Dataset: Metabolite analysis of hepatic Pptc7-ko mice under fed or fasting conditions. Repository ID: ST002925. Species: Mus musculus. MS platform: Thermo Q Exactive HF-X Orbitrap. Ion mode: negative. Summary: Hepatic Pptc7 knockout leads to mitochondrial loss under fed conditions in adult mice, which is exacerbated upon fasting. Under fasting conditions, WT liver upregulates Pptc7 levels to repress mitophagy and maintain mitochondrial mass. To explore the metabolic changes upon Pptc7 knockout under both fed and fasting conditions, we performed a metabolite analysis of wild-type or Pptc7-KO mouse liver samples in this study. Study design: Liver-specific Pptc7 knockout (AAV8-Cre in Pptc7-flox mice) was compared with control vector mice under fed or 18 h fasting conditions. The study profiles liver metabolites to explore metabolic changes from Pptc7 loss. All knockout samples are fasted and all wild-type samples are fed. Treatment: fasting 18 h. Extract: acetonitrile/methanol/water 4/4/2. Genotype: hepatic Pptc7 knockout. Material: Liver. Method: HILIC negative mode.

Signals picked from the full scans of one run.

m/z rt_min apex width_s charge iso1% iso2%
234.9755 2.35 5.5e5 22 - - -
267.0927 2.36 1.4e6 20 - - -
112.0142 2.38 1.0e6 9 - - -
215.0415 2.39 5.7e5 9 - - -
85.0033 2.40 2.0e6 8 - - -
142.0137 2.40 9.0e5 35 - - -
172.0355 2.40 7.8e5 11 - - -
88.0393 2.40 6.3e5 70 - - -
140.0092 2.41 3.6e6 11 - - -
84.9501 2.41 3.5e6 51 - - -
147.0289 2.41 2.6e6 10 - - -
97.0033 2.41 9.5e5 12 - - -
183.0152 2.41 7.5e5 15 - - -
233.9776 2.41 7.4e5 18 - - -
456.8431 2.41 6.8e5 34 1 31 -
156.9432 2.41 6.5e5 24 - - -
254.9606 2.42 3.4e6 28 - - -
118.0580 2.42 2.4e6 10 - - -
513.5297 2.42 1.8e6 6 1 28 -
107.0352 2.42 1.3e6 23 - - -
396.9304 2.42 1.2e6 17 - - -
226.1443 2.42 1.0e6 11 - - -
515.0533 2.42 7.6e5 4 - - -
172.8097 2.42 6.8e5 14 - - -
195.0867 2.42 6.3e5 18 - - -
550.3602 2.42 6.8e5 23 - - -
376.8903 2.43 7.5e5 23 - - -
295.0415 2.46 6.3e5 22 - - -
330.0888 2.47 1.7e6 12 - - -
91.0291 2.47 9.9e5 8 - - -
328.1156 2.47 6.7e5 23 - - -
135.9699 2.48 2.8e6 4 - - -
114.9352 2.48 1.5e6 4 - - -
596.2876 2.49 3.7e6 18 - - -
599.2618 2.49 9.6e5 13 1 35 -
85.0032 2.52 2.1e6 3 - - -
356.1207 2.52 5.9e5 8 - - -
384.1521 2.52 2.5e6 9 1 19 -
597.2902 2.52 1.2e6 15 - - -
228.1600 2.52 5.6e5 13 - - -
370.0998 2.55 6.5e5 9 - - -
135.9699 2.58 2.7e6 4 - - -
118.0580 2.59 2.5e6 7 - - -
75.0076 2.59 1.9e6 7 - - -
135.0302 2.60 1.7e6 7 - - -
119.9459 2.60 9.9e5 26 - - -
116.9715 2.61 9.1e5 15 - - -
112.9982 2.61 7.6e5 11 - - -
123.9010 2.62 9.5e5 37 - - -
85.0032 2.63 1.9e6 6 - - -
208.9339 2.64 1.9e6 29 - - -
210.9310 2.64 6.5e5 26 - - -
146.8496 2.64 5.6e5 3 - - -
103.0026 2.66 2.4e6 7 - - -
167.9309 2.67 5.8e5 42 - - -
91.0291 2.68 8.7e5 9 - - -
116.0244 2.69 1.7e6 21 - - -
114.9352 2.69 1.5e6 3 - - -
199.0581 2.69 1.5e6 21 1 11 -
291.0206 2.69 9.2e5 24 - - -
124.9705 2.69 6.8e5 61 - - -
213.0430 2.69 6.0e5 22 - - -
361.2017 2.70 2.7e6 15 - - -
202.0326 2.70 1.6e6 21 - - -
500.2682 2.70 1.5e6 32 1 34 -
285.2069 2.70 8.9e5 14 1 19 -
135.9700 2.74 2.8e6 7 - - -
114.9352 2.74 1.3e6 2 - - -
362.2052 2.76 6.0e5 15 - - -
124.0006 2.77 1.8e6 18 - - -
555.2723 2.77 1.7e6 20 1 32 -
244.8967 2.77 1.1e6 22 - - -
91.0290 2.77 8.2e5 3 - - -
135.9700 2.78 2.5e6 2 - - -
135.9700 2.81 2.5e6 4 - - -
114.9352 2.83 1.6e6 217 - - -
267.1599 2.89 1.9e6 16 1 19 -
276.9685 2.89 9.7e5 22 - - -
91.0291 2.89 9.6e5 4 - - -
92.0243 2.91 1.9e6 6 - - -
253.1441 2.93 8.5e5 21 - - -
87.0077 2.94 1.6e6 18 - - -
509.2887 2.95 1.0e6 22 1 33 -
594.2716 2.96 4.5e6 33 1 31 -
385.2229 2.96 3.3e6 30 1 21 -
885.5494 2.96 1.4e6 51 - - -
670.2891 2.96 1.3e6 17 - - -
510.2527 2.96 7.9e5 51 - - -
597.2465 2.96 6.1e5 28 1 37 -
103.0390 2.97 1.8e6 9 - - -
136.0272 2.97 1.5e6 6 - - -
515.2691 2.98 1.1e6 12 - - -
142.0193 2.98 1.8e6 44 - - -
157.0122 2.98 1.2e6 16 - - -
135.0012 2.98 6.1e5 16 - - -
135.9700 2.99 2.7e6 10 - - -
134.0462 2.99 2.5e6 63 - - -
85.0033 2.99 2.0e6 22 - - -
91.0291 2.99 1.1e6 7 - - -
200.1285 3.00 2.4e6 29 - - -
103.0390 3.00 1.9e6 2 - - -
128.0165 3.04 1.1e6 42 - - -
135.9700 3.05 2.9e6 12 - - -
85.0032 3.05 1.9e6 9 - - -
175.0239 3.05 7.6e5 21 - - -
93.0084 3.07 1.3e6 19 - - -
347.0728 3.08 3.0e6 13 1 13 -
103.0390 3.08 2.9e6 5 - - -
515.2696 3.08 1.0e6 3 - - -
507.2724 3.09 1.8e6 19 - - -
115.0390 3.10 1.6e6 14 - - -
134.9280 3.13 1.7e6 5 - - -
135.1308 3.13 1.3e6 14 - - -
115.0390 3.14 2.0e6 2 - - -
91.0291 3.14 1.0e6 3 - - -
255.1598 3.16 7.1e5 19 - - -
91.0290 3.17 8.9e5 2 - - -
136.0273 3.18 2.5e6 20 - - -
116.0243 3.18 1.6e6 15 - - -
117.9276 3.18 5.6e5 130 - - -
135.0017 3.20 7.3e5 12 - - -
293.0514 3.22 4.6e6 19 1 11 -
308.9961 3.22 9.2e5 24 - - -
92.0243 3.23 4.6e6 23 - - -
217.0337 3.24 4.1e6 25 - - -
220.0082 3.24 3.1e6 24 - - -
401.0822 3.24 2.6e6 13 1 14 -
299.0370 3.24 1.1e6 26 - - -
308.0622 3.24 8.3e5 25 - - -
390.9449 3.24 5.5e5 24 - - -
93.0084 3.26 1.4e6 63 - - -
84.9501 3.27 3.2e6 83 - - -
135.9699 3.27 2.6e6 4 - - -
85.0033 3.27 1.9e6 7 - - -
483.0855 3.27 1.2e6 12 - - -
672.3051 3.27 6.6e5 17 - - -
371.2071 3.28 1.2e6 34 1 23 -
91.0291 3.28 1.0e6 10 - - -
140.0343 3.30 1.1e6 13 - - -
82.0287 3.32 1.2e6 25 - - -
111.0189 3.33 3.4e6 20 1 5 -
458.9832 3.33 6.9e5 14 - - -
122.0237 3.33 5.6e5 19 - - -
487.1314 3.34 2.7e6 10 - - -
200.0557 3.34 1.9e6 18 - - -
116.0244 3.34 1.6e6 4 - - -
509.1132 3.34 1.0e6 11 1 21 -
361.1250 3.34 7.3e5 27 - - -
347.0469 3.34 6.6e5 17 - - -
110.0237 3.35 4.8e6 21 1 6 3
303.0286 3.35 1.1e6 13 - - -
244.0590 3.35 5.9e5 12 - - -
279.0386 3.36 3.0e6 30 - - -
140.0343 3.36 1.1e6 7 - - -
281.0356 3.36 9.6e5 30 - - -
328.0395 3.36 5.9e5 14 - - -
347.1091 3.37 1.4e6 13 1 17 -
152.0344 3.37 1.2e6 20 1 10 -
407.0681 3.37 8.0e5 16 - - -
488.1350 3.37 6.1e5 9 - - -
135.9700 3.38 2.6e6 8 - - -
331.0780 3.38 1.8e6 13 1 12 -
124.0063 3.39 9.5e5 31 - - -
208.0279 3.41 4.6e6 30 - - -
333.0936 3.41 8.8e5 24 - - -
245.0773 3.42 2.2e6 14 - - -
242.8166 3.42 5.9e5 7 - - -
179.9964 3.42 5.5e5 47 - - -
186.1128 3.43 7.9e5 35 - - -
886.5530 3.43 6.7e5 64 1 39 -
308.0733 3.43 5.6e5 19 - - -
116.0243 3.45 1.8e6 11 - - -
210.0435 3.45 1.5e6 40 - - -
253.0924 3.45 5.6e5 11 - - -
85.0033 3.47 1.9e6 13 - - -
135.9700 3.50 2.6e6 8 - - -
146.8497 3.51 7.6e5 11 - - -
140.9076 3.51 7.4e5 3 - - -
154.8759 3.51 6.9e5 3 - - -
158.9381 3.53 8.4e5 150 - - -
294.9419 3.53 7.4e5 34 - - -
456.8432 3.53 5.8e5 40 - - -
169.0109 3.53 5.7e5 25 - - -
516.8098 3.54 6.2e5 62 - - -
112.0506 3.55 2.2e6 24 - - -
197.0422 3.55 9.3e5 22 - - -
396.9304 3.55 8.3e5 82 - - -
91.0291 3.57 8.8e5 3 - - -
115.0390 3.59 4.4e6 25 - - -
255.0884 3.59 7.4e5 17 - - -
112.0393 3.62 1.2e6 33 - - -
244.8967 3.63 1.1e6 35 - - -
313.9306 3.63 9.7e5 34 - - -
452.8168 3.63 5.6e5 77 1 32 -
135.9700 3.66 2.6e6 20 - - -
142.0193 3.66 2.0e6 215 - - -
85.0033 3.66 1.8e6 11 - - -
517.2837 3.66 1.4e6 46 - - -
435.8605 3.66 1.1e6 76 - - -
474.8532 3.66 1.1e6 75 - - -
494.8278 3.66 1.0e6 62 - - -
85.9985 3.66 9.7e5 353 - - -
436.8566 3.66 7.7e5 46 - - -
337.2358 3.66 7.0e5 42 - - -
365.2328 3.66 5.5e5 55 - - -
164.0569 3.67 8.4e5 22 - - -
512.8379 3.67 8.3e5 76 1 36 -
140.9854 3.69 5.1e6 10 - - -
116.0244 3.70 1.7e6 12 - - -
513.5301 3.70 8.4e5 8 - - -
104.0423 3.71 1.1e6 13 - - -
140.9854 3.73 5.0e6 8 - - -
124.0006 3.73 1.9e6 46 - - -
131.0703 3.74 1.7e6 14 - - -
85.0034 3.75 1.5e6 6 - - -
112.0393 3.77 2.2e6 12 1 7 -
116.0243 3.78 1.5e6 5 - - -
137.0347 3.78 9.0e5 35 - - -
257.1754 3.79 8.0e5 19 - - -
251.0781 3.80 5.8e5 18 - - -
91.0290 3.86 9.7e5 3 - - -
688.2998 3.86 9.6e5 24 1 46 -
151.0582 3.86 8.4e5 9 - - -
599.2616 3.86 7.3e5 40 1 41 -
112.0393 3.87 1.4e6 2 - - -
153.0292 3.87 8.1e5 25 - - -
119.9750 3.88 3.2e6 16 - - -
108.0193 3.88 2.4e6 25 - - -
116.0243 3.88 1.7e6 7 - - -
151.0602 3.89 7.7e5 20 - - -
332.0732 3.89 6.0e5 23 - - -
303.0592 3.90 8.4e5 22 - - -
666.3174 3.90 7.3e5 14 - - -
85.0033 3.91 2.0e6 14 - - -
210.1030 3.91 1.5e6 13 - - -
112.0393 3.91 1.3e6 37 - - -
117.0447 3.93 1.8e6 13 - - -
150.9048 3.93 1.2e6 3 - - -
87.0077 3.93 1.8e6 18 - - -
516.2881 4.01 4.2e6 18 - - -
135.9700 4.01 2.5e6 14 - - -
116.0243 4.01 1.6e6 10 - - -
131.0703 4.02 1.5e6 6 - - -
134.0462 4.02 1.5e6 3 - - -
111.0077 4.05 9.2e5 13 - - -
150.9902 4.05 8.0e5 12 - - -
129.0183 4.07 1.5e6 9 - - -
214.0212 4.08 4.7e6 26 1 7 -
131.0703 4.08 1.8e6 12 1 9 -
152.0225 4.10 2.7e6 26 - - -
116.0244 4.12 1.7e6 12 1 10 -
151.0580 4.13 9.0e5 13 - - -
119.9750 4.13 3.0e6 4 - - -
151.1473 4.15 6.4e5 2 - - -
103.0196 4.17 6.6e5 15 - - -
173.1004 4.17 5.5e5 41 - - -
122.9747 4.18 2.3e6 21 - - -
102.9712 4.20 1.2e6 3 - - -
206.0816 4.21 9.2e5 55 - - -
101.0234 4.22 1.0e6 45 - - -
91.0291 4.24 9.7e5 4 - - -
103.0577 4.26 8.1e5 6 - - -
135.9700 4.27 2.6e6 22 - - -
138.0551 4.27 1.1e6 56 - - -
103.0195 4.27 9.8e5 9 - - -
101.0234 4.29 1.1e6 6 - - -
516.2882 4.31 3.2e6 34 - - -
119.9750 4.31 3.1e6 15 - - -
103.0579 4.31 1.1e6 10 - - -
134.0462 4.33 1.5e6 21 - - -
91.0291 4.34 1.0e6 6 - - -
85.0033 4.35 2.0e6 30 - - -
93.0084 4.35 1.2e6 18 - - -
116.0244 4.36 1.6e6 8 - - -
91.0291 4.39 9.3e5 4 - - -
111.0077 4.40 2.2e6 22 - - -
103.0199 4.43 1.1e6 8 - - -
119.9750 4.44 2.7e6 2 - - -
102.9711 4.45 2.6e6 2 - - -
103.1062 4.45 1.7e6 5 - - -
87.0441 4.45 1.2e6 47 - - -
103.1080 4.45 1.0e6 6 - - -
277.0049 4.46 4.5e6 62 - - -
117.0546 4.46 1.3e6 25 - - -
131.0340 4.46 1.0e6 51 - - -
165.0184 4.47 1.5e6 46 - - -
208.0278 4.47 1.0e6 27 - - -
354.9822 4.48 6.8e5 35 - - -
103.0198 4.49 1.2e6 5 - - -
640.3138 4.53 1.2e6 33 - - -
85.0033 4.54 1.8e6 18 - - -
358.9540 4.54 1.8e6 47 - - -
120.9954 4.54 6.5e5 45 - - -
91.0290 4.55 9.4e5 12 - - -
102.9709 4.59 3.4e6 2 - - -
103.1059 4.59 2.6e6 2 - - -
162.0412 4.59 6.8e5 27 - - -
418.9215 4.59 6.6e5 44 - - -
298.9868 4.59 6.1e5 61 - - -
641.3163 4.59 5.6e5 11 - - -
513.5251 4.59 5.5e5 5 - - -
119.9750 4.61 3.0e6 8 - - -
84.9501 4.61 2.9e6 12 - - -
199.0272 4.63 2.5e6 63 - - -
122.9747 4.65 1.7e6 8 - - -
101.0234 4.67 1.4e6 69 - - -
71.0127 4.70 2.6e6 18 - - -
119.9750 4.71 2.8e6 11 - - -
105.0432 4.71 1.5e6 10 - - -
103.0579 4.71 1.3e6 36 - - -
186.0457 4.71 6.2e5 60 - - -
91.0290 4.75 9.7e5 4 - - -
516.2810 4.76 1.8e6 4 - - -
122.9747 4.76 1.6e6 117 - - -
116.9275 4.78 3.0e6 9 - - -
85.0032 4.79 1.9e6 9 - - -
116.0243 4.79 1.7e6 43 - - -
273.9469 4.79 9.5e5 21 - - -
203.0489 4.79 6.5e5 24 - - -
163.8956 4.80 1.5e6 21 - - -
71.0127 4.83 2.7e6 8 - - -
165.8935 4.85 1.4e6 21 - - -
277.0561 4.86 3.5e6 48 - - -
252.9350 4.86 2.8e6 22 - - -
254.9329 4.86 2.6e6 23 - - -
80.8684 4.86 1.1e6 14 - - -
78.8721 4.86 9.6e5 15 - - -
271.9490 4.86 9.1e5 21 - - -
80.9624 4.86 8.0e5 7 - - -
78.9627 4.86 7.2e5 8 - - -
116.9275 4.87 3.1e6 16 - - -
87.0077 4.87 1.3e6 70 - - -
134.0462 4.87 1.1e6 11 - - -
169.8487 4.87 7.8e5 31 - - -
71.0127 4.88 3.1e6 26 - - -
91.0290 4.88 1.0e6 6 - - -
119.9750 4.92 2.8e6 5 - - -
135.9700 4.92 2.5e6 24 - - -
91.0290 4.92 8.2e5 2 - - -
255.0117 4.92 6.4e5 57 - - -
296.0700 4.93 8.2e5 45 - - -
79.9562 4.93 7.1e5 18 - - -
85.0284 4.94 1.1e6 65 - - -
103.0198 4.95 1.2e6 9 - - -
103.1061 4.96 2.7e6 2 - - -
166.1544 4.96 9.5e5 2 - - -
165.8779 4.96 8.0e5 6 - - -
145.0133 4.96 1.4e6 72 - - -
144.0009 4.96 1.0e6 59 - - -
83.0127 4.96 8.7e5 61 - - -
124.9870 4.98 6.0e5 55 - - -
102.0186 5.00 8.3e5 184 - - -
99.0077 5.01 5.1e6 108 - - -
111.0077 5.01 4.0e6 43 - - -
112.9869 5.01 4.0e6 81 - - -
91.0290 5.01 1.1e6 6 - - -
79.9562 5.01 7.9e5 4 - - -
228.9930 5.02 9.2e5 63 - - -
516.2810 5.05 1.3e6 8 - - -
79.9562 5.08 1.0e6 4 - - -
292.0470 5.09 1.3e6 34 - - -
116.9274 5.10 2.8e6 2 - - -
347.0251 5.10 1.1e6 33 - - -
103.0583 5.10 9.9e5 16 - - -
167.0164 5.10 9.8e5 12 - - -
174.0114 5.11 6.7e5 43 - - -
85.0032 5.13 1.9e6 18 - - -
102.9709 5.14 2.1e6 3 - - -
103.1060 5.14 2.1e6 2 - - -
166.1543 5.14 1.4e6 2 - - -
116.9275 5.16 2.8e6 8 - - -
79.9562 5.18 1.2e6 6 - - -
68.0130 5.18 1.1e6 191 - - -
91.0290 5.19 9.9e5 5 - - -
111.0077 5.20 3.4e6 21 - - -
165.8783 5.20 1.9e6 2 - - -
103.1078 5.20 1.3e6 3 - - -
166.1578 5.20 1.1e6 4 - - -
103.0198 5.21 8.9e5 12 - - -
79.9562 5.22 1.2e6 4 - - -
167.0164 5.23 1.1e6 5 - - -
194.0485 5.23 5.9e5 24 - - -
267.1083 5.26 2.2e6 29 - - -
165.9776 5.26 8.4e5 11 - - -
167.0163 5.27 1.1e6 2 - - -
91.0290 5.29 9.8e5 8 - - -
119.9750 5.30 2.8e6 7 - - -
116.0243 5.32 1.7e6 13 - - -
116.9274 5.33 2.7e6 6 - - -
250.9951 5.33 1.6e6 43 - - -
163.0603 5.33 3.0e6 17 1 7 -
248.0206 5.33 1.3e6 37 - - -
301.0049 5.33 1.3e6 18 - - -
106.9798 5.33 1.1e6 50 - - -
199.0370 5.33 5.6e5 19 - - -
71.0127 5.34 2.0e6 14 - - -
168.0211 5.34 1.6e6 38 - - -
79.9563 5.34 1.4e6 8 - - -
167.0164 5.34 1.3e6 5 - - -
226.0563 5.34 1.2e6 17 - - -
